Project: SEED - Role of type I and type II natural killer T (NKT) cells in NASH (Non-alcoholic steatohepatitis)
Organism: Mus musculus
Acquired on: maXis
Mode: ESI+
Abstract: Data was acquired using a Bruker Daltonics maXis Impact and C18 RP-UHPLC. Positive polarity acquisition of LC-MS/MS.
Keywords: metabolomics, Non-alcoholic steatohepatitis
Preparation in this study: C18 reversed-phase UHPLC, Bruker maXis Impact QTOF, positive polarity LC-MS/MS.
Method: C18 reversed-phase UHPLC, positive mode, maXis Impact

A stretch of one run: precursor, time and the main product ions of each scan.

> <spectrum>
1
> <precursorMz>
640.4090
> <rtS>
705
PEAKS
87.0461 0.099
90.9771 0.114
158.9649 0.138
177.1127 0.054
226.9489 0.154
640.4090 1.000
END

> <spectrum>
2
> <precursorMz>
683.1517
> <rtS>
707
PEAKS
87.0430 0.918
117.0899 0.489
226.9537 0.500
380.2470 0.619
389.2488 0.580
409.2661 0.945
438.2959 0.516
447.2932 1.000
467.3106 0.909
496.3271 0.479
505.3347 0.591
563.3805 0.434
621.4196 0.516
679.4603 0.710
END

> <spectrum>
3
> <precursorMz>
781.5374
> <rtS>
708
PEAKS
87.0433 1.000
117.0911 0.407
145.0874 0.407
200.1223 0.512
203.1254 0.875
226.9523 0.367
261.1696 0.323
394.2406 0.411
417.2443 0.475
707.4455 0.354
759.4974 0.411
778.5169 0.441
779.5051 0.798
781.5286 0.354
END

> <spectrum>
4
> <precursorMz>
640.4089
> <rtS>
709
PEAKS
90.9753 0.103
158.9643 0.117
226.9529 0.070
640.4095 1.000
END

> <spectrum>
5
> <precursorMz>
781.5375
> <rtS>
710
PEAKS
81.0287 0.421
87.0436 1.000
145.0861 0.226
158.9644 0.237
200.1223 0.500
203.1288 0.427
226.9538 0.534
319.2096 0.260
341.1908 0.378
399.2348 0.215
778.5013 0.475
778.9926 0.316
779.5177 0.873
END

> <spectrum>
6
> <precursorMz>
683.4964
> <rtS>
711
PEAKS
87.0426 0.776
186.1245 0.598
226.9498 0.624
380.2431 0.617
389.2481 0.632
409.2669 0.944
438.2888 1.000
447.2902 0.989
467.3071 0.770
496.3345 0.615
505.3346 0.815
563.3784 0.785
621.4128 0.602
679.4619 0.925
END

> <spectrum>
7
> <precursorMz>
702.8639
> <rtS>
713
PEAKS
87.0435 0.212
158.9639 0.388
203.1269 0.100
226.9511 1.000
294.9434 0.075
362.9266 0.201
687.1411 0.059
690.1293 0.091
698.9630 0.074
699.4525 0.223
699.9610 0.207
700.4508 0.091
END

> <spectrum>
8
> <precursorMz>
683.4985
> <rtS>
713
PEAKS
117.0917 0.587
380.2426 0.721
389.2518 0.666
409.2658 0.652
438.2902 0.808
438.7903 0.522
447.2936 0.795
467.3107 0.680
496.3315 0.587
496.8341 0.541
505.3359 0.838
563.3746 0.577
621.4141 1.000
679.4579 0.597
END

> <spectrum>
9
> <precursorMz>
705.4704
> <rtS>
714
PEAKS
87.0443 0.183
158.9626 0.166
226.9511 0.692
227.9531 0.064
229.1371 0.053
261.1667 0.055
362.9243 0.089
669.4379 0.102
686.4630 0.066
686.8026 0.278
687.1341 0.314
687.4763 0.137
690.4642 0.066
705.4674 1.000
END

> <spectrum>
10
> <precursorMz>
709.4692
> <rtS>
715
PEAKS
200.9518 0.046
216.9214 0.090
226.9517 0.080
686.8029 0.603
686.9314 0.045
687.1400 0.621
687.4702 0.381
687.8044 0.177
705.4659 0.049
705.8021 0.657
706.1390 1.000
706.4736 0.478
706.8145 0.108
707.4627 0.150
END

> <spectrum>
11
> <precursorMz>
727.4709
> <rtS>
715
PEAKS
87.0448 0.117
158.9639 0.206
216.9216 0.152
218.9218 0.074
226.9521 0.255
687.1337 0.107
705.4673 0.202
705.8028 0.211
706.1313 0.131
706.8110 0.069
724.8183 0.147
725.1493 0.371
725.4784 0.229
727.4740 1.000
END

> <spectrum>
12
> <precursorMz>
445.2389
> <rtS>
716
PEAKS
90.9773 0.061
158.9663 0.155
341.1916 0.100
399.2346 0.209
400.2365 0.044
443.2552 0.049
443.3060 0.114
443.3290 0.145
445.2403 1.000
END

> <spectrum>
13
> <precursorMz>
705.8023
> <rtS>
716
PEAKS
81.0314 0.037
87.0434 0.166
90.9751 0.047
158.9631 0.097
203.1298 0.062
226.9506 0.350
362.9260 0.055
686.8035 0.120
687.1340 0.148
687.4677 0.140
687.8092 0.044
690.1372 0.060
690.4697 0.039
705.8006 1.000
END

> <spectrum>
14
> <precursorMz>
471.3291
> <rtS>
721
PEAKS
427.2679 0.052
469.3141 0.057
471.3303 1.000
END

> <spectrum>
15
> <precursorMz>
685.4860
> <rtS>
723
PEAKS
87.0439 0.740
117.0874 0.539
158.9677 0.485
216.9223 0.654
226.9482 1.000
389.2518 0.495
409.2626 0.620
438.2899 0.846
467.3052 0.577
496.3293 0.711
671.1101 0.471
679.4604 0.505
683.4426 0.971
683.9476 0.466
END
